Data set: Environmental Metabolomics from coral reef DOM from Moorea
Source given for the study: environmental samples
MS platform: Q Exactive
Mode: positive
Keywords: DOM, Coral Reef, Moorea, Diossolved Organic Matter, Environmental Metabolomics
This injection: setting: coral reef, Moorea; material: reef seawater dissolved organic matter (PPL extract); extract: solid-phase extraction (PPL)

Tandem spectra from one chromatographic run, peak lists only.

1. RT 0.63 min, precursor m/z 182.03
99.980 | 12;
117.991 | 100;
136.001 | 79;
141.007 | 12;
159.017 | 9

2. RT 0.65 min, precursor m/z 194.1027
90.055 | 52;
98.060 | 6;
102.055 | 100;
116.071 | 7;
128.071 | 20;
134.081 | 14;
135.044 | 10;
158.081 | 7;
176.092 | 8;
194.103 | 42

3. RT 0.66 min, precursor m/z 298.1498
98.060 | 7;
99.044 | 15;
102.055 | 42;
104.071 | 11;
116.071 | 4;
117.055 | 27;
122.081 | 54;
134.081 | 8;
158.082 | 6;
174.076 | 4;
194.103 | 14;
238.129 | 11;
280.139 | 4;
298.150 | 100

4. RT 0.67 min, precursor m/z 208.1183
82.065 | 6;
88.076 | 58;
104.071 | 100;
112.076 | 8;
116.071 | 95;
130.086 | 7;
142.087 | 22;
148.097 | 73;
158.081 | 3;
172.097 | 7;
190.108 | 13;
208.118 | 88

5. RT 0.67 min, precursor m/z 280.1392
84.045 | 15;
98.060 | 9;
104.071 | 32;
116.071 | 18;
128.071 | 28;
144.066 | 22;
158.082 | 11;
159.066 | 14;
176.092 | 16;
188.092 | 26;
220.118 | 38;
230.103 | 22;
248.113 | 44;
280.139 | 100

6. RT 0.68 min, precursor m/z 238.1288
102.055 | 58;
104.071 | 20;
112.076 | 7;
114.055 | 5;
116.071 | 8;
118.086 | 6;
134.081 | 34;
146.081 | 29;
172.097 | 9;
178.108 | 51;
202.010 | 6;
206.103 | 6;
220.118 | 8;
238.128 | 100

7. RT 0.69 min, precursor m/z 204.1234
83.015 | 7;
100.024 | 7;
101.025 | 31;
104.071 | 100;
119.036 | 7;
126.055 | 5;
130.086 | 5;
138.055 | 5;
179.981 | 5;
180.983 | 32;
186.113 | 5;
197.992 | 6;
198.993 | 30;
204.124 | 50

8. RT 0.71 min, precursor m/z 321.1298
86.060 | 12;
88.040 | 8;
100.076 | 4;
102.055 | 17;
114.055 | 9;
128.071 | 13;
132.066 | 5;
146.081 | 31;
160.061 | 7;
174.076 | 100;
188.092 | 7;
321.130 | 10

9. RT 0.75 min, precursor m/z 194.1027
90.055 | 52;
98.060 | 6;
102.055 | 100;
116.071 | 7;
128.071 | 20;
134.081 | 14;
158.082 | 8;
176.092 | 8;
194.103 | 46

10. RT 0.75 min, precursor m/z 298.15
98.060 | 7;
99.044 | 14;
102.055 | 37;
104.071 | 9;
117.055 | 25;
122.081 | 49;
128.071 | 3;
134.081 | 7;
158.082 | 6;
174.076 | 4;
194.103 | 14;
238.129 | 9;
280.140 | 4;
298.150 | 100

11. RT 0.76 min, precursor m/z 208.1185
82.065 | 5;
84.960 | 3;
87.044 | 3;
88.076 | 57;
104.071 | 100;
112.076 | 7;
116.071 | 99;
130.086 | 7;
134.081 | 4;
142.087 | 22;
148.097 | 77;
172.097 | 8;
190.108 | 13;
208.118 | 95

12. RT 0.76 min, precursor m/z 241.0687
142.939 | 100;
159.066 | 5;
176.936 | 3;
181.048 | 15;
194.947 | 3;
200.201 | 4;
210.080 | 7;
241.068 | 13

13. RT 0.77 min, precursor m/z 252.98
113.964 | 18;
119.086 | 4;
120.957 | 100;
121.101 | 3;
131.974 | 11;
137.983 | 100;
161.096 | 4;
165.092 | 4;
175.076 | 3;
210.080 | 49;
211.932 | 4;
235.097 | 4;
235.133 | 4

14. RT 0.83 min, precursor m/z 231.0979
99.092 | 4;
102.055 | 57;
114.055 | 3;
116.071 | 89;
127.050 | 5;
143.082 | 100;
157.061 | 7;
157.097 | 9;
159.113 | 7;
171.077 | 11;
185.092 | 10;
199.072 | 25;
203.103 | 91;
231.099 | 20

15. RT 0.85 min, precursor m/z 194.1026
86.060 | 22;
90.055 | 52;
98.060 | 8;
99.044 | 8;
102.055 | 100;
104.071 | 14;
128.071 | 21;
129.055 | 16;
134.081 | 13;
135.045 | 11;
158.081 | 17;
176.092 | 17;
176.107 | 9;
194.102 | 59

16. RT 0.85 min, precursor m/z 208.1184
82.065 | 6;
88.076 | 60;
104.071 | 100;
112.076 | 9;
116.071 | 96;
130.086 | 7;
142.086 | 22;
148.097 | 77;
158.082 | 3;
172.097 | 7;
190.108 | 11;
208.118 | 88

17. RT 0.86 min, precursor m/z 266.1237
84.045 | 25;
102.055 | 16;
103.039 | 16;
104.071 | 34;
114.055 | 12;
116.071 | 12;
128.071 | 37;
144.066 | 40;
162.076 | 23;
174.076 | 42;
206.103 | 33;
230.103 | 59;
248.113 | 18;
266.124 | 100

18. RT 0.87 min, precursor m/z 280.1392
98.060 | 26;
104.071 | 40;
128.071 | 17;
130.086 | 29;
142.087 | 14;
144.066 | 11;
160.061 | 16;
176.092 | 15;
188.092 | 23;
220.118 | 12;
230.103 | 13;
234.134 | 55;
248.113 | 66;
280.139 | 100

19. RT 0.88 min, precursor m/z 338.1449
102.055 | 13;
134.081 | 6;
140.071 | 6;
142.087 | 6;
158.082 | 15;
170.082 | 9;
176.092 | 6;
182.082 | 9;
200.092 | 13;
218.103 | 100;
260.113 | 29;
302.123 | 7;
320.135 | 50;
338.145 | 22

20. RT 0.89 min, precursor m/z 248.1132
84.045 | 6;
104.071 | 7;
144.066 | 9;
160.061 | 5;
170.081 | 5;
212.092 | 8;
218.103 | 14;
220.119 | 7;
224.931 | 3;
230.103 | 100;
248.113 | 35

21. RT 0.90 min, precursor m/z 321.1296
86.060 | 13;
88.040 | 10;
100.076 | 4;
102.055 | 22;
114.055 | 10;
118.086 | 4;
128.071 | 15;
132.066 | 8;
146.081 | 30;
160.061 | 12;
174.076 | 100;
188.092 | 10;
321.127 | 10

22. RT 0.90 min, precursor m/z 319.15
97.040 | 4;
111.056 | 12;
129.018 | 8;
143.034 | 2;
183.077 | 2;
185.081 | 4;
215.067 | 1;
215.103 | 34;
301.103 | 2;
301.142 | 2;
319.150 | 100

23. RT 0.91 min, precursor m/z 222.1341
96.081 | 5;
102.092 | 57;
104.071 | 28;
118.086 | 45;
126.092 | 5;
130.087 | 57;
144.102 | 5;
156.102 | 13;
162.113 | 100;
180.983 | 4;
186.113 | 5;
198.993 | 3;
204.123 | 9;
222.134 | 80

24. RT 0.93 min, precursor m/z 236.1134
86.060 | 4;
104.071 | 37;
115.039 | 5;
115.076 | 13;
117.055 | 4;
144.066 | 3;
144.102 | 6;
159.066 | 100;
190.144 | 3;
218.103 | 7;
236.113 | 6

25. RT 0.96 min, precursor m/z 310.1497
101.060 | 49;
103.039 | 18;
104.071 | 12;
122.081 | 31;
129.055 | 15;
130.086 | 15;
144.066 | 15;
148.097 | 26;
158.082 | 100;
206.103 | 8;
218.103 | 54;
250.129 | 17;
292.141 | 7;
310.151 | 98

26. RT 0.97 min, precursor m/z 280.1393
88.039 | 4;
102.055 | 5;
104.071 | 12;
117.055 | 5;
132.066 | 23;
158.082 | 7;
160.061 | 13;
174.076 | 7;
188.092 | 5;
192.087 | 23;
220.118 | 10;
230.103 | 18;
248.113 | 100;
280.139 | 46

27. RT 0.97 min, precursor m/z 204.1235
83.049 | 5;
104.071 | 100;
132.066 | 4;
158.118 | 13;
186.113 | 4;
187.087 | 4;
204.124 | 48

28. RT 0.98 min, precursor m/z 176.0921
84.045 | 100;
97.008 | 5;
98.060 | 4;
106.992 | 11;
116.071 | 72;
125.003 | 18;
144.066 | 45;
148.097 | 3;
158.003 | 5;
158.082 | 10;
159.066 | 10;
176.092 | 8

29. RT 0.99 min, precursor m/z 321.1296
86.060 | 12;
88.040 | 9;
100.076 | 3;
102.055 | 14;
114.055 | 11;
128.071 | 11;
146.081 | 33;
174.076 | 100;
321.129 | 9

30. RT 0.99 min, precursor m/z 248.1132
84.045 | 10;
104.071 | 9;
117.055 | 7;
132.066 | 6;
144.066 | 19;
152.071 | 6;
160.061 | 10;
170.081 | 6;
174.078 | 8;
202.108 | 7;
218.103 | 12;
220.118 | 7;
230.103 | 100;
248.112 | 53

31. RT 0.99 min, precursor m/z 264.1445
86.060 | 3;
104.071 | 4;
116.071 | 3;
134.081 | 22;
136.076 | 4;
140.071 | 3;
172.097 | 4;
180.102 | 9;
196.097 | 24;
214.107 | 4;
240.910 | 4;
246.134 | 100;
264.145 | 13

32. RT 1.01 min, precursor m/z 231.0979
102.055 | 69;
104.071 | 3;
116.071 | 66;
128.071 | 3;
143.082 | 7;
157.097 | 22;
159.113 | 6;
171.077 | 8;
192.946 | 4;
203.103 | 100;
213.089 | 3;
231.101 | 18

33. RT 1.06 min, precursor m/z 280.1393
84.045 | 13;
104.071 | 32;
116.071 | 14;
128.071 | 21;
132.066 | 20;
144.066 | 17;
160.061 | 12;
176.092 | 12;
188.092 | 19;
192.087 | 22;
220.118 | 30;
230.103 | 19;
248.113 | 100;
280.139 | 89

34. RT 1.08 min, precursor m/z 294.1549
98.060 | 18;
104.071 | 62;
112.076 | 15;
130.087 | 30;
142.086 | 54;
144.102 | 14;
158.081 | 18;
170.081 | 17;
190.108 | 19;
202.107 | 32;
234.134 | 45;
248.150 | 30;
258.134 | 16;
294.156 | 100

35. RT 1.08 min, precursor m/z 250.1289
86.060 | 4;
87.044 | 4;
102.055 | 4;
104.071 | 18;
132.066 | 16;
144.066 | 5;
160.061 | 12;
172.097 | 6;
192.087 | 16;
200.092 | 10;
218.103 | 100;
250.129 | 46

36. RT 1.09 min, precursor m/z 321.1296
86.060 | 12;
88.040 | 9;
102.055 | 14;
114.055 | 10;
128.071 | 12;
146.081 | 35;
174.076 | 100;
321.130 | 9

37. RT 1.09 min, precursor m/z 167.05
84.960 | 100;
102.970 | 21;
107.026 | 81;
120.981 | 8;
125.986 | 3;
135.021 | 96;
143.997 | 5

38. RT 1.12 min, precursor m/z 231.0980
83.049 | 4;
102.055 | 63;
104.071 | 3;
111.044 | 4;
114.055 | 3;
116.071 | 61;
143.082 | 6;
157.097 | 22;
159.113 | 6;
171.077 | 7;
203.103 | 100;
231.099 | 21

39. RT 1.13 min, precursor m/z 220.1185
84.045 | 6;
86.060 | 4;
104.071 | 100;
160.061 | 20;
170.081 | 4;
220.118 | 72

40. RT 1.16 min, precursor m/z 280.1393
84.045 | 24;
104.071 | 34;
116.071 | 24;
128.071 | 44;
144.066 | 30;
156.066 | 15;
158.082 | 7;
159.065 | 20;
176.092 | 20;
188.092 | 32;
220.118 | 46;
230.103 | 16;
262.129 | 8;
280.139 | 100

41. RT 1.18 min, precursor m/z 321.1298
86.060 | 11;
88.039 | 9;
100.076 | 3;
102.055 | 15;
114.055 | 9;
128.071 | 10;
146.081 | 32;
174.076 | 100;
321.130 | 9

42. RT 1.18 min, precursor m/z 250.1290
87.044 | 3;
104.071 | 6;
132.066 | 11;
144.066 | 4;
160.061 | 15;
172.097 | 4;
192.087 | 12;
200.092 | 6;
218.103 | 100;
250.129 | 49

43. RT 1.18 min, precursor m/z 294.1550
98.060 | 15;
104.071 | 39;
112.076 | 13;
130.086 | 31;
134.081 | 18;
142.087 | 36;
158.081 | 12;
172.097 | 14;
190.108 | 17;
202.108 | 30;
234.134 | 46;
244.118 | 13;
276.144 | 10;
294.156 | 100

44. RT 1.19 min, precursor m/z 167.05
84.960 | 100;
102.970 | 20;
107.026 | 45;
120.981 | 8;
125.986 | 3;
135.021 | 55;
143.997 | 5

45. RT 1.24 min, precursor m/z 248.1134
84.045 | 11;
104.071 | 22;
124.076 | 6;
140.071 | 6;
144.066 | 4;
152.071 | 12;
170.082 | 14;
188.092 | 21;
198.077 | 13;
216.088 | 9;
220.119 | 26;
224.930 | 4;
230.103 | 100;
248.112 | 20

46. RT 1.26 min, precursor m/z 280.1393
84.045 | 26;
102.055 | 7;
104.071 | 46;
116.071 | 26;
128.071 | 44;
144.066 | 33;
156.066 | 13;
159.066 | 26;
176.092 | 23;
188.092 | 32;
220.119 | 50;
230.103 | 15;
248.113 | 7;
280.140 | 100

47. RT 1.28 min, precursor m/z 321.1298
86.060 | 14;
88.040 | 9;
102.055 | 15;
114.055 | 9;
128.071 | 12;
146.081 | 34;
174.076 | 100;
321.130 | 9

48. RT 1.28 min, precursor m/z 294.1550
98.060 | 11;
104.071 | 32;
112.076 | 15;
130.087 | 23;
134.081 | 22;
142.087 | 33;
172.097 | 13;
184.098 | 9;
190.108 | 20;
202.108 | 31;
234.134 | 56;
244.118 | 12;
276.145 | 7;
294.156 | 100

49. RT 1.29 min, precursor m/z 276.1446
90.055 | 28;
98.060 | 8;
102.055 | 100;
116.071 | 5;
126.055 | 3;
128.071 | 19;
158.082 | 11;
159.113 | 5;
176.092 | 63;
216.087 | 6;
248.112 | 12;
258.098 | 6;
258.135 | 6;
276.144 | 48

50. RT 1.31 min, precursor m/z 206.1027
88.022 | 8;
102.055 | 100;
104.071 | 36;
111.045 | 6;
116.053 | 28;
116.071 | 46;
128.071 | 10;
146.060 | 9;
146.081 | 8;
156.066 | 15;
174.077 | 6;
174.113 | 6;
188.092 | 7;
206.102 | 53

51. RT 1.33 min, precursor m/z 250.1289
86.060 | 5;
90.055 | 11;
101.060 | 14;
104.071 | 100;
122.081 | 4;
129.055 | 9;
158.081 | 3;
208.955 | 5;
218.103 | 4;
226.922 | 4;
226.955 | 4;
232.118 | 6;
250.129 | 16

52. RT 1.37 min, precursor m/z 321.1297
86.060 | 12;
88.040 | 9;
100.076 | 3;
102.055 | 15;
114.055 | 9;
128.071 | 12;
146.081 | 34;
160.061 | 3;
174.076 | 100;
321.130 | 9

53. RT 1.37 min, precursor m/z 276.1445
90.055 | 31;
98.060 | 6;
102.055 | 100;
128.071 | 17;
158.082 | 10;
159.114 | 3;
176.092 | 67;
216.087 | 6;
248.113 | 10;
258.098 | 5;
258.134 | 4;
276.145 | 39

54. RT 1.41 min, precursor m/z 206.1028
86.060 | 33;
102.055 | 45;
104.071 | 6;
116.053 | 10;
116.071 | 24;
128.071 | 9;
146.081 | 100;
188.092 | 6;
206.103 | 40

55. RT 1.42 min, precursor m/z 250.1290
86.060 | 7;
90.055 | 10;
98.097 | 5;
101.060 | 12;
104.071 | 100;
126.092 | 5;
129.055 | 7;
158.081 | 4;
158.118 | 12;
226.924 | 3;
250.129 | 15

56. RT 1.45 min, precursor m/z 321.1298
86.060 | 12;
88.039 | 9;
100.076 | 3;
102.055 | 16;
114.055 | 10;
128.071 | 12;
146.081 | 33;
160.061 | 3;
174.076 | 100;
188.092 | 3;
321.130 | 9

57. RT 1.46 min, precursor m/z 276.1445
90.055 | 32;
98.060 | 8;
102.055 | 100;
116.071 | 5;
128.071 | 20;
158.081 | 9;
176.092 | 63;
216.087 | 6;
276.145 | 34

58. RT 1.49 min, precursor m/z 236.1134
104.071 | 4;
116.107 | 8;
117.055 | 4;
132.102 | 5;
144.102 | 6;
159.066 | 100;
176.128 | 23

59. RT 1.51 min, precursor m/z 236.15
104.071 | 6;
116.107 | 9;
117.055 | 4;
132.102 | 5;
144.102 | 7;
159.065 | 100;
176.128 | 22;
236.149 | 14

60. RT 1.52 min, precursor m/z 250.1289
86.060 | 7;
90.055 | 3;
98.097 | 4;
101.060 | 12;
104.071 | 100;
126.092 | 4;
129.055 | 9;
158.082 | 4;
158.118 | 11;
232.120 | 5;
250.129 | 17

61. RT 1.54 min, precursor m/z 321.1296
86.060 | 13;
88.040 | 9;
100.076 | 4;
102.055 | 18;
114.055 | 10;
128.071 | 13;
132.066 | 4;
146.081 | 33;
160.061 | 6;
174.076 | 100;
188.092 | 7;
321.130 | 9

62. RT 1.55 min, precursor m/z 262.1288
98.060 | 8;
104.071 | 47;
184.097 | 13;
212.092 | 100;
230.102 | 5;
234.134 | 77;
244.118 | 22;
262.128 | 43

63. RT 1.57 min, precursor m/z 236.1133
104.071 | 4;
116.107 | 9;
117.055 | 4;
132.102 | 5;
144.102 | 6;
159.066 | 100;
176.129 | 19

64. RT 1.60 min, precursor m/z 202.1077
98.060 | 4;
154.087 | 11;
166.087 | 4;
184.097 | 100;
202.108 | 43

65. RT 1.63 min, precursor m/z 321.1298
86.060 | 14;
88.040 | 8;
100.076 | 5;
102.055 | 22;
114.055 | 11;
128.071 | 18;
132.066 | 11;
146.081 | 30;
160.061 | 20;
174.076 | 100;
188.092 | 22;
321.129 | 12

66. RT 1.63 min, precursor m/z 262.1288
98.060 | 10;
104.071 | 49;
184.097 | 10;
212.092 | 100;
230.103 | 5;
234.134 | 77;
244.118 | 27;
262.129 | 42

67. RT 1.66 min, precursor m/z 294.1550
98.060 | 25;
104.071 | 45;
130.086 | 39;
134.081 | 7;
142.087 | 50;
158.082 | 22;
170.081 | 10;
173.082 | 6;
190.108 | 18;
202.108 | 28;
234.134 | 53;
244.119 | 7;
276.145 | 6;
294.155 | 100

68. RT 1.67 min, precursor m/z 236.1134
104.071 | 3;
116.107 | 8;
117.055 | 3;
132.102 | 5;
144.102 | 5;
159.066 | 100;
176.129 | 18

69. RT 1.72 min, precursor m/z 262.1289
98.060 | 7;
104.071 | 47;
184.097 | 11;
212.092 | 100;
230.103 | 5;
234.134 | 67;
244.118 | 23;
262.129 | 42

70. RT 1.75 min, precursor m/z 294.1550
98.060 | 27;
104.071 | 47;
130.086 | 42;
142.087 | 57;
158.082 | 24;
170.082 | 11;
173.081 | 6;
190.108 | 21;
202.108 | 28;
228.124 | 5;
234.134 | 62;
244.118 | 6;
276.146 | 6;
294.155 | 100

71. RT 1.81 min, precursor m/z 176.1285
97.008 | 7;
104.071 | 100;
106.992 | 15;
125.003 | 30;
148.097 | 3;
158.003 | 8;
176.129 | 31

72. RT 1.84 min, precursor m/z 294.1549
98.060 | 24;
104.071 | 44;
130.086 | 38;
142.087 | 52;
158.082 | 21;
170.081 | 9;
173.081 | 5;
190.108 | 20;
202.108 | 28;
228.123 | 5;
234.134 | 59;
244.118 | 6;
276.145 | 7;
294.155 | 100

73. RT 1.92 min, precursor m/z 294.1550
98.060 | 28;
104.071 | 47;
130.086 | 42;
142.087 | 57;
158.082 | 21;
170.081 | 10;
173.081 | 6;
190.108 | 21;
202.108 | 30;
228.124 | 6;
234.134 | 60;
244.118 | 6;
276.144 | 7;
294.155 | 100

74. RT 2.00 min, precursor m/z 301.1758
137.107 | 7;
165.103 | 36;
197.129 | 81;
301.176 | 100

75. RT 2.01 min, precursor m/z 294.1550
98.060 | 28;
104.071 | 44;
130.086 | 41;
142.086 | 55;
158.081 | 22;
170.081 | 10;
173.081 | 6;
190.108 | 21;
202.107 | 28;
228.123 | 5;
234.134 | 59;
244.118 | 6;
276.144 | 6;
294.155 | 100

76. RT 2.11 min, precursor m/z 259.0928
83.061 | 13;
111.055 | 6;
129.018 | 10;
143.082 | 51;
171.077 | 100;
199.072 | 32;
227.067 | 12;
259.093 | 42

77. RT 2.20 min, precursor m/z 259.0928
83.061 | 13;
111.056 | 6;
129.018 | 5;
143.082 | 51;
171.077 | 100;
199.072 | 35;
227.067 | 12;
259.093 | 36

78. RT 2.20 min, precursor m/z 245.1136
116.071 | 100;
128.071 | 5;
144.090 | 4;
157.097 | 48;
174.077 | 4;
185.093 | 7;
213.088 | 9;
217.119 | 56;
245.116 | 9

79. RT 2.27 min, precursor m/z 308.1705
104.071 | 39;
116.071 | 6;
126.092 | 18;
134.081 | 26;
138.092 | 6;
144.102 | 24;
156.102 | 22;
170.118 | 6;
188.129 | 8;
198.113 | 7;
204.123 | 16;
216.123 | 27;
248.150 | 53;
308.170 | 100

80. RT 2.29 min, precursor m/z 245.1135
116.071 | 100;
128.071 | 4;
144.089 | 4;
157.097 | 52;
174.076 | 4;
185.092 | 7;
213.087 | 11;
217.119 | 64;
245.114 | 12

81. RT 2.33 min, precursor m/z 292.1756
88.039 | 4;
90.055 | 3;
95.085 | 5;
102.055 | 8;
104.071 | 5;
116.071 | 5;
134.081 | 21;
176.092 | 3;
208.134 | 14;
242.140 | 6;
274.165 | 100;
292.176 | 13

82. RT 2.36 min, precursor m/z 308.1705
104.071 | 35;
126.092 | 25;
134.081 | 6;
138.091 | 6;
144.102 | 32;
156.102 | 32;
186.113 | 7;
188.128 | 6;
198.113 | 8;
204.123 | 18;
216.124 | 32;
242.139 | 6;
248.150 | 61;
308.171 | 100

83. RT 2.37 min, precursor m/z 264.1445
86.060 | 10;
104.071 | 100;
111.044 | 7;
115.076 | 4;
122.081 | 4;
246.134 | 4;
264.144 | 15

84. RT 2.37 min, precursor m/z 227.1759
79.054 | 3;
96.081 | 17;
97.065 | 2;
100.112 | 25;
107.085 | 3;
113.107 | 3;
114.092 | 9;
121.101 | 3;
153.091 | 2;
163.076 | 1;
167.071 | 1;
181.086 | 2;
209.166 | 26;
227.176 | 100

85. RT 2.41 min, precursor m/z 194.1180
107.049 | 4;
134.097 | 4;
135.044 | 49;
162.091 | 11;
176.107 | 3;
194.118 | 100

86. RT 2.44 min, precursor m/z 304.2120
86.060 | 4;
104.071 | 29;
107.086 | 9;
132.066 | 100;
133.101 | 13;
148.097 | 4;
254.175 | 45;
272.186 | 79;
286.129 | 5;
304.211 | 20

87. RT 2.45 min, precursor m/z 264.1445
86.060 | 10;
104.071 | 100;
111.044 | 7;
115.075 | 4;
122.081 | 4;
246.134 | 4;
264.144 | 17

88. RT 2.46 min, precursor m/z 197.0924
79.055 | 11;
94.065 | 11;
95.049 | 6;
109.065 | 3;
120.045 | 9;
122.060 | 14;
133.101 | 3;
137.060 | 5;
137.071 | 6;
141.055 | 5;
165.066 | 17;
165.102 | 4;
179.107 | 4;
197.092 | 100

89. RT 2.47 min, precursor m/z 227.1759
83.086 | 3;
93.070 | 2;
96.081 | 15;
100.112 | 37;
107.086 | 5;
114.092 | 9;
121.065 | 2;
121.101 | 4;
135.117 | 2;
153.092 | 3;
165.089 | 2;
167.070 | 3;
209.166 | 28;
227.176 | 100

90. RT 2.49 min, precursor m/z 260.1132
126.055 | 4;
143.118 | 4;
156.066 | 9;
164.070 | 3;
182.081 | 10;
200.092 | 100;
242.102 | 13;
260.113 | 84

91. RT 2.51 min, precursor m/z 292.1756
95.086 | 3;
128.071 | 13;
188.092 | 4;
208.133 | 13;
232.118 | 6;
242.139 | 6;
256.155 | 3;
274.165 | 100;
292.176 | 7
